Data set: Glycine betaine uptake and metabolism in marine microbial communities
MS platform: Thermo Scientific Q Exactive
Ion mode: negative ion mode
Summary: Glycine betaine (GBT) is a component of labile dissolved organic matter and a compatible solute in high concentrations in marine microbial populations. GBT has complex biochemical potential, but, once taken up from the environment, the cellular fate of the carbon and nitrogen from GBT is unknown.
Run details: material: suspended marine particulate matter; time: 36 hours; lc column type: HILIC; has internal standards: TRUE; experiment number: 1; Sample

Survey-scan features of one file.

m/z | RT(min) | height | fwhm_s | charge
162.067 | 4.18 | 3.3e5 | 9 | -
198.078 | 4.18 | 3.2e5 | 16 | -
96.056 | 4.18 | 2.8e5 | 15 | -
108.056 | 4.18 | 2.4e5 | 12 | -
135.067 | 4.18 | 2.3e5 | 14 | -
149.046 | 4.18 | 2.1e5 | 9 | -
216.089 | 4.18 | 1.9e5 | 13 | -
183.067 | 4.18 | 1.8e5 | 9 | -
121.040 | 4.18 | 1.7e5 | 10 | -
200.094 | 4.18 | 1.7e5 | 6 | -
201.078 | 4.18 | 1.1e5 | 9 | -
191.093 | 4.18 | 1.1e5 | 6 | -
136.051 | 4.19 | 7.0e5 | 7 | -
163.062 | 4.19 | 6.0e5 | 8 | -
61.017 | 4.19 | 6.0e5 | 5 | -
150.066 | 4.19 | 5.5e5 | 10 | -
111.055 | 4.19 | 5.0e5 | 8 | -
144.056 | 4.19 | 3.0e5 | 9 | -
108.019 | 4.19 | 2.5e5 | 9 | -
160.062 | 4.19 | 1.8e5 | 14 | -
125.035 | 4.19 | 1.4e5 | 8 | -
141.001 | 4.19 | 1.0e5 | 15 | -
133.051 | 4.21 | 7.9e5 | 7 | -
82.029 | 4.21 | 6.4e5 | 8 | -
148.051 | 4.21 | 6.3e5 | 10 | -
68.013 | 4.21 | 6.3e5 | 8 | -
124.051 | 4.21 | 3.4e5 | 10 | -
228.031 | 4.21 | 2.2e5 | 4 | -
161.046 | 4.21 | 1.7e5 | 16 | -
61.010 | 4.23 | 1.8e5 | 19 | -
185.083 | 4.23 | 1.6e5 | 19 | -
127.050 | 4.23 | 9.3e4 | 6 | -
72.008 | 4.24 | 1.5e5 | 23 | -
60.870 | 4.26 | 6.1e5 | 18 | -
227.202 | 4.26 | 9.2e4 | 4 | -
316.740 | 4.27 | 1.5e5 | 7 | -
61.983 | 4.29 | 2.3e5 | 12 | -
60.980 | 4.30 | 4.1e5 | 17 | -
154.087 | 4.30 | 1.4e5 | 20 | -
214.080 | 4.32 | 2.6e5 | 54 | -
194.076 | 4.32 | 1.5e5 | 7 | -
61.005 | 4.34 | 3.7e5 | 7 | -
228.030 | 4.34 | 1.7e5 | 8 | -
96.969 | 4.34 | 9.5e4 | 9 | -
60.974 | 4.37 | 1.7e5 | 4 | -
161.913 | 4.37 | 1.5e5 | 12 | -
63.991 | 4.38 | 2.2e5 | 20 | -
114.935 | 4.40 | 5.8e5 | 5 | -
115.039 | 4.41 | 3.3e5 | 29 | -
92.024 | 4.43 | 7.8e5 | 6 | -
61.017 | 4.43 | 6.1e5 | 7 | -
68.013 | 4.43 | 6.0e5 | 5 | -
82.029 | 4.43 | 5.5e5 | 8 | -
136.051 | 4.43 | 5.2e5 | 8 | -
148.051 | 4.43 | 4.9e5 | 18 | -
171.067 | 4.43 | 4.8e5 | 8 | -
110.035 | 4.43 | 4.6e5 | 4 | -
111.055 | 4.43 | 4.6e5 | 4 | -
138.066 | 4.43 | 4.3e5 | 5 | -
65.997 | 4.43 | 4.0e5 | 6 | -
124.051 | 4.43 | 3.8e5 | 8 | -
122.035 | 4.43 | 3.6e5 | 13 | -
108.056 | 4.43 | 2.0e5 | 9 | -
111.019 | 4.43 | 1.2e5 | 13 | -
60.870 | 4.44 | 5.7e5 | 8 | -
226.054 | 4.44 | 3.4e5 | 11 | -
249.970 | 4.44 | 2.7e5 | 224 | -
227.202 | 4.44 | 1.3e5 | 36 | -
114.935 | 4.46 | 6.1e5 | 12 | -
100.003 | 4.48 | 9.9e4 | 7 | -
61.027 | 4.49 | 3.3e5 | 42 | -
122.966 | 4.57 | 9.2e4 | 7 | -
60.870 | 4.59 | 7.0e5 | 8 | -
73.028 | 4.59 | 3.7e5 | 58 | -
112.998 | 4.59 | 1.6e5 | 47 | -
61.005 | 4.60 | 2.9e5 | 23 | -
129.091 | 4.60 | 1.7e5 | 24 | -
61.017 | 4.62 | 4.4e5 | 20 | -
61.027 | 4.62 | 3.4e5 | 18 | -
117.018 | 4.62 | 9.6e4 | 9 | -
145.051 | 4.63 | 7.0e5 | 8 | -
120.056 | 4.63 | 6.6e5 | 10 | -
92.024 | 4.63 | 6.0e5 | 8 | -
105.045 | 4.63 | 6.0e5 | 9 | -
130.040 | 4.63 | 4.5e5 | 16 | -
131.035 | 4.63 | 4.4e5 | 7 | -
157.051 | 4.63 | 4.1e5 | 7 | -
110.035 | 4.63 | 3.1e5 | 6 | -
147.067 | 4.63 | 2.7e5 | 7 | -
186.078 | 4.63 | 2.3e5 | 7 | -
121.040 | 4.63 | 1.7e5 | 7 | -
60.870 | 4.66 | 5.6e5 | 8 | -
80.011 | 4.66 | 1.7e5 | 41 | -
114.935 | 4.70 | 6.0e5 | 7 | -
325.185 | 4.70 | 1.6e5 | 12 | -
123.901 | 4.70 | 1.4e5 | 38 | -
141.000 | 4.71 | 9.6e4 | 5 | -
207.087 | 4.73 | 1.3e5 | 10 | -
60.957 | 4.74 | 2.8e5 | 23 | -
96.976 | 4.76 | 1.0e5 | 12 | -
122.966 | 4.77 | 1.5e5 | 22 | -
61.036 | 4.79 | 3.2e5 | 116 | -
60.978 | 4.79 | 1.9e5 | 21 | -
61.027 | 4.84 | 3.1e5 | 21 | -
228.025 | 4.85 | 2.3e5 | 48 | -
102.055 | 4.85 | 1.2e5 | 17 | -
188.939 | 4.87 | 2.1e5 | 32 | -
137.940 | 4.87 | 1.2e5 | 7 | -
162.959 | 4.88 | 2.2e5 | 16 | -
87.008 | 4.90 | 1.4e5 | 17 | -
145.051 | 4.91 | 8.0e5 | 8 | -
163.062 | 4.91 | 6.8e5 | 11 | -
148.051 | 4.91 | 6.1e5 | 8 | -
92.024 | 4.91 | 5.8e5 | 5 | -
136.051 | 4.91 | 5.3e5 | 9 | -
68.013 | 4.91 | 5.0e5 | 6 | -
131.035 | 4.91 | 4.7e5 | 12 | -
157.051 | 4.91 | 4.1e5 | 8 | -
186.078 | 4.91 | 4.0e5 | 16 | -
110.035 | 4.91 | 3.8e5 | 4 | -
177.077 | 4.91 | 3.8e5 | 6 | -
118.040 | 4.91 | 3.3e5 | 15 | -
95.024 | 4.91 | 3.1e5 | 8 | -
124.051 | 4.91 | 3.0e5 | 17 | -
189.078 | 4.91 | 2.6e5 | 8 | -
138.066 | 4.91 | 2.5e5 | 17 | -
135.067 | 4.91 | 2.3e5 | 17 | -
121.040 | 4.91 | 1.9e5 | 8 | -
180.090 | 4.93 | 2.3e5 | 40 | -
144.056 | 4.95 | 2.7e5 | 11 | -
172.062 | 4.95 | 2.3e5 | 7 | -
198.078 | 4.95 | 2.2e5 | 13 | -
225.089 | 4.95 | 1.7e5 | 7 | -
146.071 | 4.95 | 1.6e5 | 7 | -
173.046 | 4.95 | 1.6e5 | 15 | -
94.000 | 4.95 | 1.0e5 | 8 | -
171.067 | 4.96 | 5.3e5 | 7 | -
133.051 | 4.96 | 4.6e5 | 10 | -
130.040 | 4.96 | 4.4e5 | 8 | -
150.066 | 4.96 | 3.9e5 | 9 | -
162.067 | 4.96 | 2.4e5 | 17 | -
61.010 | 4.96 | 1.9e5 | 8 | -
135.097 | 4.96 | 1.1e5 | 23 | -
61.998 | 4.98 | 2.8e5 | 12 | -
131.070 | 4.98 | 1.8e5 | 42 | -
154.087 | 4.99 | 1.5e5 | 10 | -
114.935 | 5.01 | 6.1e5 | 26 | -
95.979 | 5.01 | 1.7e5 | 62 | -
90.970 | 5.01 | 1.5e5 | 27 | -
180.093 | 5.02 | 3.9e5 | 33 | -
74.990 | 5.02 | 2.0e5 | 17 | -
228.026 | 5.02 | 1.8e5 | 11 | -
227.202 | 5.06 | 1.6e5 | 47 | -
560.876 | 5.06 | 1.4e5 | 14 | -
96.008 | 5.06 | 9.1e4 | 6 | -
129.091 | 5.07 | 1.4e5 | 8 | -
178.081 | 5.09 | 2.5e5 | 29 | -
102.055 | 5.09 | 1.3e5 | 6 | -
137.940 | 5.10 | 1.3e5 | 26 | -
128.034 | 5.10 | 1.2e5 | 20 | -
92.024 | 5.12 | 7.6e5 | 5 | -
136.051 | 5.12 | 5.7e5 | 5 | -
150.066 | 5.12 | 3.7e5 | 5 | -
122.035 | 5.12 | 2.9e5 | 4 | -
107.024 | 5.12 | 2.8e5 | 4 | -
157.051 | 5.12 | 2.3e5 | 5 | -
228.021 | 5.12 | 2.2e5 | 20 | -
112.998 | 5.12 | 1.3e5 | 7 | -
92.049 | 5.16 | 1.4e5 | 29 | -
228.024 | 5.20 | 1.6e5 | 5 | -
146.965 | 5.20 | 1.0e5 | 4 | -
136.051 | 5.23 | 7.9e5 | 6 | -
163.062 | 5.23 | 7.8e5 | 5 | -
130.040 | 5.23 | 6.9e5 | 6 | -
147.067 | 5.23 | 6.8e5 | 6 | -
159.067 | 5.23 | 6.7e5 | 6 | -
105.045 | 5.23 | 6.6e5 | 5 | -
186.078 | 5.23 | 6.5e5 | 4 | -
157.051 | 5.23 | 6.4e5 | 5 | -
148.051 | 5.23 | 5.6e5 | 10 | -
150.066 | 5.23 | 5.4e5 | 6 | -
111.055 | 5.23 | 5.3e5 | 6 | -
118.040 | 5.23 | 5.1e5 | 6 | -
81.045 | 5.23 | 4.8e5 | 5 | -
124.051 | 5.23 | 3.9e5 | 13 | -
122.035 | 5.23 | 3.5e5 | 14 | -
149.046 | 5.23 | 3.4e5 | 12 | -
177.078 | 5.23 | 3.4e5 | 14 | -
60.973 | 5.23 | 1.6e5 | 8 | -
154.087 | 5.23 | 1.6e5 | 28 | -
266.090 | 5.23 | 9.7e4 | 10 | -
60.870 | 5.24 | 6.9e5 | 15 | -
261.096 | 5.24 | 3.8e5 | 24 | -
61.004 | 5.24 | 2.4e5 | 14 | -
114.935 | 5.26 | 5.6e5 | 15 | -
61.010 | 5.26 | 1.9e5 | 19 | -
122.967 | 5.27 | 1.0e5 | 6 | -
311.169 | 5.29 | 1.8e5 | 123 | -
82.029 | 5.30 | 7.0e5 | 4 | -
68.013 | 5.30 | 6.6e5 | 10 | -
